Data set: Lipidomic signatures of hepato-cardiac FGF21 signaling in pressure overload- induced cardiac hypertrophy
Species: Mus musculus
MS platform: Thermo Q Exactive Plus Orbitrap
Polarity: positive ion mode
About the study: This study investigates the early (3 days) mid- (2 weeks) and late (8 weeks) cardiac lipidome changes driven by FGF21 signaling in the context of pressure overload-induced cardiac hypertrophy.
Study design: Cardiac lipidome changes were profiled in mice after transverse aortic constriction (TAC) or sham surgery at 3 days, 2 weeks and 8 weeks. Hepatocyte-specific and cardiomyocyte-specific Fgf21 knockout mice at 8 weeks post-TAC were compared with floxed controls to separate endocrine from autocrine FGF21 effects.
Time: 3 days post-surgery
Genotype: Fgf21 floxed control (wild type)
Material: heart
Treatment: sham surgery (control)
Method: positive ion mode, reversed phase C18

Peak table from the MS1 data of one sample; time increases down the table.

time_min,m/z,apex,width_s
6.28,850.6041,6.3e5,7
6.28,864.5992,5.9e5,4
6.28,525.3793,2.8e5,7
6.29,201.7630,1.5e6,6
6.29,186.0770,2.1e5,6
6.32,806.8176,1.2e6,9
6.32,560.9012,5.9e5,7
6.32,716.5577,5.6e5,13
6.32,226.1193,4.8e5,7
6.32,202.0164,3.2e5,8
6.34,805.8156,1.1e6,9
6.34,202.0158,5.2e5,8
6.34,188.1077,2.3e5,9
6.35,805.5749,9.7e5,8
6.35,201.5143,3.8e5,11
6.37,764.5564,1.6e6,10
6.37,756.5540,8.4e5,19
6.40,637.4775,5.1e5,6
6.43,718.5364,3.2e5,8
6.43,422.7605,1.3e5,8
6.45,820.5831,7.7e5,14
6.45,816.5870,6.0e5,11
6.45,1231.8287,2.4e5,4
6.45,419.3145,2.2e5,10
6.45,185.9829,1.1e5,9
6.45,195.1219,1.1e5,8
6.46,169.1694,7.6e5,8
6.46,171.1851,7.5e5,6
6.46,844.5210,3.9e5,12
6.46,1237.8081,2.2e5,7
6.46,204.9752,1.3e5,8
6.48,778.5740,1.7e6,11
6.50,810.5574,3.0e5,9
6.50,570.4565,1.6e5,8
6.50,274.1641,7.7e4,13
6.50,337.2726,6.7e4,6
6.51,171.1487,5.8e5,10
6.51,790.5373,5.8e5,10
6.51,1251.8177,1.5e5,4
6.51,722.5107,1.4e5,9
